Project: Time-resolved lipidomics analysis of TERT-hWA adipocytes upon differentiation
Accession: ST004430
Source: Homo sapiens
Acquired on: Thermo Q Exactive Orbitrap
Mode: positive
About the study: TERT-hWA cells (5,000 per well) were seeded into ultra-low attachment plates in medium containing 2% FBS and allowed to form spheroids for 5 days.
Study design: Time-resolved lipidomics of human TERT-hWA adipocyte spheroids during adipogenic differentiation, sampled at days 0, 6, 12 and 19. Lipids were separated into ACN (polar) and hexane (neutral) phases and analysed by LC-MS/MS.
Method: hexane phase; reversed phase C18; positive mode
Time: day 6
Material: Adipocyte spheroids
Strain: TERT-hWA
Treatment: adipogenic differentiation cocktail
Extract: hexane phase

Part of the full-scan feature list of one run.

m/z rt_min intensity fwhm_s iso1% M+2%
550.853 33.00 3.4e4 22 - -
696.848 33.00 3.4e4 16 - -
303.898 33.00 2.5e4 22 - -
686.827 33.00 2.4e4 19 - -
576.846 33.00 2.4e4 22 - -
494.831 33.00 2.2e4 16 - -
644.833 33.00 2.2e4 16 - -
516.815 33.00 2.1e4 22 - -
754.813 33.00 2.1e4 19 - -
584.803 33.00 2.0e4 19 - -
274.943 33.00 1.9e4 36 - -
646.793 33.00 1.9e4 16 - -
822.801 33.00 1.8e4 14 - -
562.819 33.00 1.8e4 22 - -
466.879 33.00 1.7e4 16 - -
630.807 33.00 1.4e4 16 - -
398.892 33.00 1.4e4 22 - -
371.886 33.00 1.4e4 22 - -
652.790 33.00 1.3e4 14 - -
256.063 33.00 1.2e4 33 - -
454.914 33.00 1.2e4 16 - -
782.765 33.00 9.9e3 11 - -
492.886 33.05 8.8e4 27 - -
442.828 33.05 4.7e4 27 - -
414.878 33.05 4.3e4 27 - -
482.865 33.05 3.8e4 25 - -
510.816 33.05 3.6e4 22 - -
618.840 33.05 3.3e4 19 - -
634.818 33.05 3.2e4 22 - -
277.176 33.05 3.0e4 30 - -
508.859 33.05 3.0e4 27 - -
426.843 33.05 2.7e4 25 - -
702.805 33.05 2.6e4 22 - -
380.840 33.05 2.4e4 36 - -
448.827 33.05 2.3e4 27 - -
312.852 33.05 2.0e4 49 - -
770.793 33.05 1.8e4 19 - -
838.779 33.05 1.6e4 14 - -
390.814 33.05 1.4e4 22 - -
650.791 33.05 1.4e4 19 - -
674.854 33.05 1.3e4 19 - -
330.904 33.05 1.2e4 25 - -
302.892 33.05 1.0e4 16 - -
816.785 33.05 9.2e3 11 - -
314.847 33.05 8.6e3 27 - -
374.840 33.09 6.6e4 33 - -
566.831 33.09 4.2e4 27 - -
358.855 33.09 3.2e4 33 - -
538.879 33.09 2.5e4 27 - -
578.805 33.09 2.4e4 19 - -
606.867 33.09 2.0e4 22 - -
582.804 33.09 1.5e4 25 - -
690.831 33.09 1.4e4 25 - -
624.795 33.09 1.3e4 27 - -
262.916 33.09 1.2e4 41 - -
386.926 33.09 1.1e4 25 - -
360.851 33.09 1.1e4 22 - -
748.797 33.09 1.0e4 22 - -
692.782 33.09 9.5e3 16 - -
758.818 33.09 8.5e3 14 - -
428.841 33.09 8.5e3 14 - -
276.145 33.09 7.8e3 33 - -
270.972 33.14 2.9e4 79 - -
420.834 33.14 1.9e4 27 - -
556.807 33.14 1.4e4 25 - -
640.775 33.14 1.3e4 33 - -
680.810 33.14 1.2e4 19 - -
516.773 33.14 1.2e4 22 - -
708.763 33.14 1.2e4 14 - -
436.855 33.14 1.2e4 68 - -
386.796 33.14 1.0e4 60 - -
764.775 33.14 9.4e3 14 - -
377.842 33.14 9.2e3 38 - -
346.889 33.19 6.0e4 36 18 -
352.846 33.19 3.6e4 41 - -
470.892 33.19 3.0e4 39 - -
622.844 33.19 1.5e4 47 - -
448.785 33.19 1.2e4 19 - -
432.800 33.19 1.1e4 33 - -
520.773 33.19 1.0e4 52 - -
504.842 33.19 9.8e3 38 - -
309.855 33.19 8.1e3 14 - -
472.796 33.19 7.8e3 19 - -
588.760 33.19 7.8e3 16 - -
278.902 33.23 6.7e4 52 14 18
402.904 33.23 3.8e4 58 23 -
476.849 33.23 2.6e4 41 - -
612.823 33.23 1.7e4 30 - -
482.804 33.23 1.4e4 47 - -
696.788 33.23 1.2e4 68 - -
394.974 33.23 1.0e4 36 - -
644.774 33.23 8.3e3 30 - -
366.808 33.23 8.3e3 49 - -
686.766 33.23 7.7e3 14 - -
330.192 33.23 7.4e3 14 - -
251.941 33.28 1.1e4 49 - -
330.864 33.32 2.9e4 52 - -
634.758 33.32 1.3e4 63 - -
578.745 33.32 1.2e4 90 - -
546.754 33.32 1.1e4 38 - -
341.905 33.32 9.0e3 60 - -
562.760 33.32 7.7e3 25 - -
420.901 33.37 1.0e4 33 - -
414.818 33.37 8.7e3 22 - -
334.916 33.41 3.0e4 74 - -
408.861 33.41 1.7e4 41 - -
381.900 33.41 1.5e4 79 - -
510.798 33.41 8.8e3 27 - -
606.806 33.41 8.7e3 47 - -
702.746 33.41 7.2e3 33 - -
258.930 33.46 1.4e4 85 - -
285.891 33.46 1.1e4 49 - -
538.819 33.46 1.1e4 28 - -
464.875 33.46 1.0e4 55 - -
296.046 33.46 7.8e3 25 - -
268.192 33.46 7.4e3 14 - -
368.866 33.51 1.0e4 58 - -
442.884 33.51 7.6e3 14 - -
532.862 33.51 7.4e3 22 - -
326.986 33.55 1.8e4 77 - -
307.955 33.55 1.7e4 68 - -
400.930 33.55 1.4e4 52 - -
274.238 33.55 9.1e3 30 - -
322.934 33.55 6.6e3 22 - -
300.025 33.60 1.3e4 60 - -
270.171 33.60 1.1e4 109 - -
312.218 33.60 1.0e4 77 - -
554.797 33.60 9.0e3 63 - -
311.974 33.60 8.6e3 55 - -
350.327 33.60 7.4e3 28 - -
535.337 33.64 1.0e4 44 - -
371.866 33.64 8.6e3 46 - -
335.916 33.64 8.0e3 38 - -
432.239 33.64 7.8e3 19 - -
341.978 33.69 9.6e3 44 - -
644.716 33.69 8.0e3 33 - -
348.933 33.73 1.2e4 76 - -
525.866 33.73 9.0e3 24 - -
436.930 33.73 8.2e3 38 - -
298.247 33.73 7.0e3 22 - -
306.264 33.73 6.4e3 16 - -
439.830 33.78 1.5e4 90 - -
391.920 33.78 7.7e3 22 - -
309.040 33.78 7.5e3 11 - -
396.261 33.78 7.3e3 27 - -
436.878 33.82 1.4e4 41 - -
354.937 33.82 1.1e4 93 - -
543.844 33.82 1.1e4 27 - -
582.743 33.82 8.8e3 57 - -
376.821 33.87 1.3e4 88 - -
463.891 33.87 1.0e4 68 - -
313.871 33.87 8.0e3 30 - -
384.297 33.87 7.9e3 66 - -
298.223 33.92 7.5e3 68 - -
298.064 33.96 9.6e3 30 - -
690.772 33.96 8.9e3 52 - -
556.742 33.96 7.8e3 25 - -
624.732 33.96 7.7e3 47 - -
316.176 33.96 7.7e3 33 - -
403.833 34.01 1.4e4 87 - -
622.784 34.01 1.2e4 74 - -
341.862 34.01 1.1e4 66 - -
609.381 34.01 9.5e3 38 - -
302.270 34.01 9.4e3 52 - -
338.233 34.01 8.6e3 52 - -
348.920 34.05 1.1e4 71 - -
257.933 34.05 9.3e3 82 - -
406.245 34.05 8.8e3 66 - -
315.273 34.05 8.1e3 66 - -
344.146 34.05 7.2e3 16 - -
480.852 34.10 1.3e4 71 - -
271.116 34.10 8.9e3 27 - -
546.752 34.10 7.6e3 16 - -
313.903 34.14 9.4e3 65 - -
525.865 34.14 8.9e3 33 - -
392.266 34.14 7.8e3 38 - -
335.916 34.14 7.7e3 22 - -
491.812 34.19 1.2e4 93 - -
370.819 34.19 1.1e4 68 - -
370.916 34.19 1.1e4 87 - -
484.895 34.19 9.5e3 87 - -
432.239 34.19 7.5e3 30 - -
347.900 34.24 8.6e3 46 - -
336.129 34.24 8.2e3 30 - -
346.260 34.24 8.0e3 19 - -
433.821 34.28 1.1e4 66 - -
296.875 34.28 9.5e3 101 - -
414.776 34.28 8.9e3 33 - -
388.343 34.33 9.0e3 27 - -
562.758 34.37 9.8e3 33 - -
380.265 34.37 8.9e3 16 - -
404.265 34.42 8.0e3 41 - -
313.871 34.51 8.3e3 27 - -
366.808 34.51 8.2e3 38 - -
366.250 34.55 1.0e4 90 - -
410.951 34.55 9.3e3 79 - -
582.743 34.60 9.2e3 16 - -
384.833 34.60 9.0e3 85 - -
341.862 34.60 7.5e3 16 - -
638.757 34.64 8.5e3 25 - -
453.801 34.69 1.1e4 68 - -
309.040 34.69 8.4e3 19 - -
520.334 34.73 8.2e3 16 - -
